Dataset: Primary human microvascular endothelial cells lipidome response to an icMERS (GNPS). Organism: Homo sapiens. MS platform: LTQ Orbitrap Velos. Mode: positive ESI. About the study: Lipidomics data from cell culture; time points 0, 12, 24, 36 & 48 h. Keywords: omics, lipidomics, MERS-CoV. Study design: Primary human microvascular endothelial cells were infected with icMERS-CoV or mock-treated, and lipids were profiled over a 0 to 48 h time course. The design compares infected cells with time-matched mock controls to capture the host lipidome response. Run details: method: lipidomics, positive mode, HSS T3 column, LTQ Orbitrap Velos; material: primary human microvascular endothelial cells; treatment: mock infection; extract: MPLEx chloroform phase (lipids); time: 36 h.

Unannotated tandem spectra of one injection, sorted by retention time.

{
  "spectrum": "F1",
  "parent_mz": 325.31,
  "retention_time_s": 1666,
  "ions": [[109.101,100],[123.117,66],[95.086,63],[97.101,55],[111.117,45],[135.081,40],[149.133,39],[121.101,32],[137.133,30],[151.149,28],[307.300,27],[135.117,26],[163.148,25],[289.290,21],[107.086,18],[125.096,16],[125.133,15],[139.112,14],[191.180,14],[111.080,12],[99.081,12],[177.164,11]]
}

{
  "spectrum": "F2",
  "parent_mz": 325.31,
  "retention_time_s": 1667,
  "ions": [[307.267,100],[289.304,30],[283.247,12],[191.225,10],[269.250,8],[123.106,8],[111.082,8],[109.132,8],[137.112,7],[149.135,6],[241.177,6],[227.189,6],[97.132,6],[177.130,6],[151.144,6],[213.200,5],[125.112,5],[205.205,5],[181.192,5],[199.122,5],[163.162,4]]
}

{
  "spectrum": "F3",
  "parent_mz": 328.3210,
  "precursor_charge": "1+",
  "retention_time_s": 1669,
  "ions": [[328.322,100],[311.295,75],[310.311,31],[95.085,9],[109.101,8],[97.101,6],[298.311,6],[267.269,5],[123.117,5],[300.326,4],[111.117,3]]
}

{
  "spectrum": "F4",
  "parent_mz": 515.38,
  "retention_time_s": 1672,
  "ions": [[459.267,100],[441.255,31],[403.204,15],[497.320,5]]
}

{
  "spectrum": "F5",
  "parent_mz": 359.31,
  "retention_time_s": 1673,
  "ions": [[191.107,100],[296.332,12],[303.079,10],[149.060,5],[102.091,4]]
}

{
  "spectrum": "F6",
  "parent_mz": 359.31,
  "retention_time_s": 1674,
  "ions": [[341.341,100],[191.138,27],[342.325,10],[303.238,8],[205.136,6],[149.045,4],[233.147,4]]
}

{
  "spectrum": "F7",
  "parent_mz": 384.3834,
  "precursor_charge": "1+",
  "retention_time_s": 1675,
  "ions": [[366.380,100],[367.302,12],[355.420,10],[356.432,8],[284.312,5],[300.343,5],[324.331,4]]
}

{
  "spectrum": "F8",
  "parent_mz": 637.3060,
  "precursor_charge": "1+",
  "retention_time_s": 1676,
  "ions": [[581.304,100],[629.000,19],[393.111,9],[525.199,4]]
}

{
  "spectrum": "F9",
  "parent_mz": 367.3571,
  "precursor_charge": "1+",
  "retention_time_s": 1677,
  "ions": [[109.101,100],[123.117,99],[137.133,70],[111.117,60],[97.101,56],[151.148,54],[95.085,48],[149.133,30],[165.164,30],[125.133,27],[322.310,24],[163.148,24],[191.180,23],[135.117,22],[349.347,21],[177.164,18],[141.128,18],[205.195,17],[121.101,17],[127.112,16],[99.080,14],[310.311,13]]
}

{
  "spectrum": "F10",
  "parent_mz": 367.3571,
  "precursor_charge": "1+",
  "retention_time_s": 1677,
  "ions": [[349.310,100],[331.349,24],[151.132,18],[123.106,18],[109.108,14],[165.157,13],[207.190,10],[191.169,8],[137.050,8],[193.188,8],[125.109,7],[95.095,7],[307.370,6],[205.193,6],[311.200,6],[323.389,5],[233.285,5],[225.156,5],[255.198,5]]
}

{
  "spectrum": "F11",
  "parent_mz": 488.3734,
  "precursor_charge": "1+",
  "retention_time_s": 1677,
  "ions": [[233.154,100],[251.165,87],[205.159,51],[149.096,23],[191.144,15],[135.081,14],[177.092,12],[215.144,12],[187.148,9],[163.149,8],[453.337,8],[149.133,7],[195.102,7],[181.086,7],[209.154,6],[163.076,6],[163.112,5],[121.101,5],[219.066,5],[123.081,5],[139.076,4],[195.139,4]]
}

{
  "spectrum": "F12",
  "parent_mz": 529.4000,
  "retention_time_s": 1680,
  "ions": [[520.560,100],[511.429,78],[473.382,34],[512.408,14],[493.540,10],[494.563,9],[471.498,8],[521.496,6],[487.521,6],[403.393,5],[456.412,5],[427.383,4],[389.420,4]]
}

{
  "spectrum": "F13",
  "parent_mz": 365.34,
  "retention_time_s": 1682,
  "ions": [[347.323,100],[307.290,33],[123.093,15],[329.337,14],[297.128,11],[109.094,11],[151.085,9],[165.115,8],[323.380,8],[137.135,7],[309.308,5],[111.116,5],[205.224,4],[191.206,4],[295.254,4],[291.219,4],[239.188,4]]
}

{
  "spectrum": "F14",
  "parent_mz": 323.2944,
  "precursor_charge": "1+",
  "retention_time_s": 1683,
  "ions": [[113.060,100],[323.295,88],[109.101,74],[123.117,64],[137.133,64],[151.148,54],[95.085,44],[137.096,38],[305.285,38],[123.081,33],[155.107,32],[127.075,32],[141.091,28],[277.289,28],[165.164,27],[97.101,24],[151.112,24],[111.117,24],[165.128,23],[179.143,23],[179.180,20],[197.154,19]]
}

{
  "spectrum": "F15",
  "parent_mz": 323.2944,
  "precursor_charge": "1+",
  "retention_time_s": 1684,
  "ions": [[305.284,100],[277.279,43],[239.192,24],[225.174,20],[197.142,18],[249.237,17],[211.182,17],[253.226,15],[183.148,15],[169.117,14],[267.211,13],[287.278,12],[179.160,12],[137.106,12],[165.162,11],[151.132,11],[123.100,10],[193.192,10],[207.201,9],[221.176,8],[155.095,7],[109.121,7]]
}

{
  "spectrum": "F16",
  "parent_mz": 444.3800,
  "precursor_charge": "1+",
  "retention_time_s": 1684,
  "ions": [[300.326,100],[311.295,69],[388.214,63],[427.340,57],[426.431,53],[296.329,31],[109.101,25],[206.126,21],[372.277,18],[426.345,17],[177.128,17],[331.335,16],[179.137,15],[334.244,15],[276.265,15],[404.262,14],[393.947,13]]
}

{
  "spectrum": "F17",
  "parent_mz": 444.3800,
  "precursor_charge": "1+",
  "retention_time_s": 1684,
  "ions": [[426.349,100],[427.401,52],[388.215,51],[300.372,29],[224.079,23],[311.261,20],[371.350,19],[386.377,17],[223.114,15],[318.253,15],[387.326,10],[409.471,9],[408.430,7],[317.333,5],[205.180,5],[384.442,5],[285.289,5],[307.352,5],[206.149,4],[398.352,4],[381.337,4]]
}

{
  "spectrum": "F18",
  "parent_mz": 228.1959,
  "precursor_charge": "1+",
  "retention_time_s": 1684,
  "ions": [[175.148,100],[210.186,59],[193.159,54],[95.085,54],[228.196,52],[109.101,49],[211.170,25],[97.101,18],[133.101,18],[151.148,16],[119.086,14],[137.096,11],[147.117,11],[149.133,9],[111.080,9],[123.117,8],[135.117,7],[151.112,6],[123.081,6],[121.101,5],[111.117,5],[97.065,5]]
}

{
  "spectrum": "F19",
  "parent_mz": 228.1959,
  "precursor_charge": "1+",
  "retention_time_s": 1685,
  "ions": [[211.190,100],[193.187,85],[175.190,38],[210.226,14]]
}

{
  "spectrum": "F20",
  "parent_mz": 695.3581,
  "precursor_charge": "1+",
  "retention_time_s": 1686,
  "ions": [[102.128,100],[311.295,33],[312.298,31],[184.075,6]]
}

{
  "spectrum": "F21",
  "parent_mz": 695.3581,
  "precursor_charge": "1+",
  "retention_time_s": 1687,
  "ions": [[678.575,100],[677.675,31],[311.373,19],[639.501,19],[677.029,17],[594.647,14],[637.713,12],[660.589,10],[608.675,8],[635.660,8],[636.788,8],[537.400,8],[659.536,6],[593.681,6],[649.549,6],[563.585,5],[417.245,5],[184.152,5],[607.655,5],[634.761,4],[523.577,4],[379.350,4]]
}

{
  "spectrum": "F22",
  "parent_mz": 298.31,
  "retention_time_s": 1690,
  "ions": [[280.302,100],[256.174,57],[228.253,30],[281.280,25],[172.158,5],[112.141,5],[263.126,4]]
}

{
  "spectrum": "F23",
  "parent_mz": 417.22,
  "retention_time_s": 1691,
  "ions": [[361.148,100],[399.238,21],[363.172,11],[375.157,10],[319.105,7],[400.249,6],[305.069,5]]
}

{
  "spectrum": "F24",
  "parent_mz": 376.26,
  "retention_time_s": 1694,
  "ions": [[250.193,100],[236.209,45],[358.391,38],[359.334,37],[321.210,25],[293.092,18],[302.261,7],[341.109,7],[357.391,5],[157.186,4]]
}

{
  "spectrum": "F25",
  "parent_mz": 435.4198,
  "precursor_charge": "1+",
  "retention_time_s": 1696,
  "ions": [[417.390,100],[151.132,19],[109.074,12],[399.396,9],[123.113,8],[379.273,7],[193.190,6],[418.271,6],[233.223,6],[191.146,5],[293.308,5],[165.170,5],[137.115,4]]
}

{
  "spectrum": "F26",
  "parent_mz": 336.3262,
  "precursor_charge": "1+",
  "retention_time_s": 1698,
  "ions": [[318.326,100],[97.099,52],[319.291,39],[206.230,36],[111.144,28],[192.239,25],[180.170,24],[178.148,24],[83.099,20],[152.172,19],[164.214,16],[301.265,15],[208.175,12],[236.292,12],[248.229,10],[150.180,10],[210.243,10],[125.152,9],[262.298,9],[224.265,8],[175.221,8],[203.233,7]]
}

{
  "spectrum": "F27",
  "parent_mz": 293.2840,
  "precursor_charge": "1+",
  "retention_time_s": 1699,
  "ions": [[293.284,100],[109.101,11],[123.117,11],[275.274,10],[167.143,10],[191.180,8],[149.133,8],[97.101,7],[95.085,7],[121.101,7],[125.096,6],[137.133,6],[111.117,5],[135.117,4],[151.148,4],[97.065,4],[139.112,4],[107.086,4],[177.164,4],[163.148,3],[111.080,3],[165.164,2]]
}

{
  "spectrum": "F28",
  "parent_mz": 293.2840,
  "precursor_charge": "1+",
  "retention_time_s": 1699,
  "ions": [[275.314,100],[191.189,29],[167.144,28],[123.146,14],[109.119,10],[97.108,8],[125.093,8],[95.119,8],[235.220,7],[151.168,7],[165.175,6],[179.214,6],[205.239,5],[111.125,5],[163.184,5],[135.128,4]]
}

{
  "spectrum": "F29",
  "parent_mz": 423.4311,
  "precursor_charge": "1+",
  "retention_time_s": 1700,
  "ions": [[405.386,100],[140.131,72],[377.379,15],[349.388,9],[387.356,9],[367.289,7],[406.465,7],[363.358,4]]
}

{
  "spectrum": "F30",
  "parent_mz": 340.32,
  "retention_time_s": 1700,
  "ions": [[298.311,100],[322.310,11],[109.101,10],[97.101,8],[95.086,6],[150.054,5],[123.117,5]]
}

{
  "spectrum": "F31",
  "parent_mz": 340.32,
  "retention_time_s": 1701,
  "ions": [[298.286,100],[322.303,79],[312.294,26],[323.360,14],[295.322,11],[304.328,11],[305.287,10],[285.290,8],[97.131,7],[284.307,6],[83.104,5],[123.162,4],[280.320,4]]
}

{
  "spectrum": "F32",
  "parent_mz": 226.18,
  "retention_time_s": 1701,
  "ions": [[226.181,100],[173.133,29],[208.170,23],[209.154,21],[163.149,14],[180.175,12],[191.144,11],[107.086,7],[95.085,7],[198.186,6],[181.159,5],[149.133,4],[131.086,4],[121.101,3],[147.117,2],[93.070,2],[111.081,2],[109.101,2],[125.096,2],[180.138,1],[97.065,1]]
}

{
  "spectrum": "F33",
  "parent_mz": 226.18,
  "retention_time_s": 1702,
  "ions": [[208.181,100],[209.151,51],[173.190,38],[191.168,32]]
}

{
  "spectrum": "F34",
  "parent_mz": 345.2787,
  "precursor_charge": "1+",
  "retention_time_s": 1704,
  "ions": [[345.279,100],[201.128,41],[173.096,5],[219.138,3],[289.100,3]]
}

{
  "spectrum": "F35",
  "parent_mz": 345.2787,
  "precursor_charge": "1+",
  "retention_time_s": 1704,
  "ions": [[201.117,100],[219.149,14],[327.318,12],[289.122,10],[173.191,5],[149.142,4]]
}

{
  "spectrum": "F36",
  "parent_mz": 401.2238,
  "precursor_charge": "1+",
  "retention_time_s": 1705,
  "ions": [[345.199,100],[383.383,38],[311.338,23],[312.372,6],[384.255,6],[149.151,5],[355.429,4],[365.257,4]]
}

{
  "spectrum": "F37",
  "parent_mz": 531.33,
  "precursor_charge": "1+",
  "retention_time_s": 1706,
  "ions": [[475.264,100],[513.451,67],[419.308,22],[446.380,16],[250.233,16],[473.417,11],[457.274,9],[512.667,8],[514.479,8],[495.485,7],[401.293,6],[489.427,5],[522.952,4],[441.363,4],[471.396,4]]
}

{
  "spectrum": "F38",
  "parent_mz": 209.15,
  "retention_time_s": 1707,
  "ions": [[191.128,100],[173.169,64],[149.099,31],[163.156,15],[167.063,13],[81.090,9],[95.118,9],[192.128,7],[166.190,6],[153.087,4],[109.148,4]]
}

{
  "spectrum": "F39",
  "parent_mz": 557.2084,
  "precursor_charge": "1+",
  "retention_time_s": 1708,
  "ions": [[540.305,100],[539.679,82],[183.203,17],[538.590,17],[340.028,14],[549.172,8],[501.464,7],[499.461,6],[511.377,6],[426.665,5],[493.562,4],[497.379,4]]
}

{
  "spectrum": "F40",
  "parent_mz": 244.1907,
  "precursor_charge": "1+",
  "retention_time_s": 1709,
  "ions": [[163.148,100],[181.159,95],[227.164,33],[97.101,25],[121.101,16],[198.185,15],[107.085,10],[95.085,9],[244.191,9],[111.117,7],[111.080,6],[125.096,4]]
}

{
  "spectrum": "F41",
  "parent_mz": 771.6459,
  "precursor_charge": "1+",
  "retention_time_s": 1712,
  "ions": [[474.367,100],[473.283,61],[753.580,38],[459.245,18],[754.613,18],[433.303,15],[417.207,12],[194.917,12],[692.593,11],[659.597,11],[695.733,11],[736.620,11],[711.794,10],[493.396,9],[735.709,9],[713.640,8],[228.138,8],[599.590,8],[488.412,8],[756.651,8],[762.648,7],[312.174,7]]
}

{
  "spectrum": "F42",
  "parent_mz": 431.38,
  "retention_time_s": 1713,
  "ions": [[244.128,100],[228.159,62],[413.327,56],[375.194,33],[173.140,23],[227.118,18],[209.174,12],[181.155,11],[198.147,11],[193.218,9],[226.154,9],[191.193,9],[175.156,8],[211.236,7],[123.088,7],[414.362,7],[311.316,7],[395.412,6],[109.081,6],[357.114,6],[149.166,5],[107.095,5]]
}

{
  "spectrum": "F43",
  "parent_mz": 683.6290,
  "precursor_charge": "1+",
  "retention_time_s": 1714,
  "ions": [[638.309,100],[312.298,14],[311.294,13],[133.086,8],[210.191,7],[382.460,7],[466.504,7],[534.811,6],[181.212,6],[276.868,6],[302.071,5],[325.836,5],[515.689,5]]
}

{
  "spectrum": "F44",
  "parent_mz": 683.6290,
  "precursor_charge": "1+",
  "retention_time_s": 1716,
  "ions": [[638.425,100],[596.473,35],[666.422,28],[665.553,25],[637.764,22],[429.146,21],[625.591,21],[571.494,17],[610.448,16],[647.514,14],[623.592,13],[311.277,11],[607.693,9],[627.017,7],[341.138,6],[399.351,6],[674.944,6],[649.761,6],[486.544,6],[221.156,6],[469.477,5],[244.256,5]]
}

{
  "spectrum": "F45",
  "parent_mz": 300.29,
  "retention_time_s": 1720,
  "ions": [[283.335,100],[238.243,11]]
}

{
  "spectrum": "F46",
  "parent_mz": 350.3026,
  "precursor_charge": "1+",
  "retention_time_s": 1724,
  "ions": [[332.343,100],[333.242,42],[294.219,12],[304.336,8],[266.221,8],[308.340,7],[276.341,7],[209.241,7],[123.156,7],[210.175,6],[152.166,6],[252.274,6],[151.121,6],[238.238,5],[168.173,5],[305.900,5],[287.243,5],[182.090,5],[177.198,4],[206.243,4],[318.383,4],[83.117,4]]
}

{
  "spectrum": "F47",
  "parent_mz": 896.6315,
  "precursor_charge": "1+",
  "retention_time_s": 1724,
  "ions": [[227.201,100],[199.170,96],[255.232,16],[171.138,14]]
}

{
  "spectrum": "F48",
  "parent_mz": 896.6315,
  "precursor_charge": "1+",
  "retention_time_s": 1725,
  "ions": [[227.163,100],[199.173,51],[879.518,26],[255.246,19]]
}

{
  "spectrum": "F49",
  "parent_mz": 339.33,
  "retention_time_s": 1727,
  "ions": [[321.348,100],[303.310,39],[283.210,14],[123.122,10],[109.127,10],[177.123,8],[265.237,8],[135.055,7],[81.083,7],[149.181,5],[247.252,5],[211.256,5],[191.210,5],[219.215,4],[163.191,4]]
}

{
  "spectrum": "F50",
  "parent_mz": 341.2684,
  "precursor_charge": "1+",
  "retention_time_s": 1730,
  "ions": [[324.322,100],[286.315,20],[268.273,13],[325.170,7],[298.364,6],[306.282,6],[124.064,5],[230.189,5],[229.146,4],[295.295,4]]
}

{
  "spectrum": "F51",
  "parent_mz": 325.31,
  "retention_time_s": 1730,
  "ions": [[325.308,100],[109.101,30],[123.117,24],[307.300,23],[97.101,21],[111.117,21],[95.085,17],[149.133,14],[289.290,13],[137.133,13],[151.148,10],[125.133,9],[125.096,8],[121.102,8],[165.165,8],[163.149,7],[139.112,7],[135.117,7],[191.180,6],[153.127,5],[181.159,5],[177.164,5]]
}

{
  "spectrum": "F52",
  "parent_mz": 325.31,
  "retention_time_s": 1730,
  "ions": [[307.279,100],[289.298,23],[241.224,14],[269.200,13],[213.201,11],[227.215,11],[255.234,10],[185.226,7],[199.136,7],[111.145,6],[171.160,5],[109.077,5],[125.154,4],[267.239,4],[137.153,4],[181.133,4]]
}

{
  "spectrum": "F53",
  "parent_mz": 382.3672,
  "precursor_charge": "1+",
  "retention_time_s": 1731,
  "ions": [[354.365,100],[382.369,13],[364.354,11],[355.021,4]]
}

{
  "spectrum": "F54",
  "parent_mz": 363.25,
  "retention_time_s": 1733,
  "ions": [[251.150,100],[345.317,33],[307.189,17],[247.154,9],[139.023,5],[305.369,5],[149.066,4]]
}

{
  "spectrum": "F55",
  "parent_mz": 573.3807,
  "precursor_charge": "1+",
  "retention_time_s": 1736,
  "ions": [[564.231,100],[555.524,29],[565.110,26],[461.504,13],[515.331,10],[286.314,8],[554.577,7],[556.539,6]]
}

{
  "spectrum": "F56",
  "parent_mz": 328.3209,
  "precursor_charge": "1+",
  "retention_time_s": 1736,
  "ions": [[310.311,100],[311.295,56],[156.175,45],[212.238,45],[298.311,37],[300.326,23],[282.316,15],[310.344,15],[97.101,11],[267.269,8],[95.085,6],[184.207,6],[109.101,5],[160.170,4],[216.233,4]]
}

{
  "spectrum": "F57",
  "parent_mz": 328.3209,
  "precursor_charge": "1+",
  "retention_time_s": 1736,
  "ions": [[310.358,100],[311.304,39],[300.350,22],[298.352,7]]
}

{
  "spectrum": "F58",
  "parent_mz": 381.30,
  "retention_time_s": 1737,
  "ions": [[363.366,100],[345.353,26],[335.336,20],[325.325,18],[123.105,18],[151.128,17],[109.075,12],[137.103,12],[165.162,8],[219.183,8],[193.224,8],[179.229,7],[237.173,7],[97.085,6],[95.105,6],[205.254,6],[125.131,6],[307.348,5],[321.336,5],[195.170,5],[191.111,5],[293.255,5]]
}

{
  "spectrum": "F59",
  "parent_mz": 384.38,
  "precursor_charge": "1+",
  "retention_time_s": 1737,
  "ions": [[384.384,100],[355.377,38],[356.380,16],[366.373,6],[354.374,2]]
}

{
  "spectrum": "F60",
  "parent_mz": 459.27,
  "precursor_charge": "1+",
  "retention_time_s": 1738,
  "ions": [[403.202,100],[347.141,45],[459.264,14],[402.228,12],[291.079,7]]
}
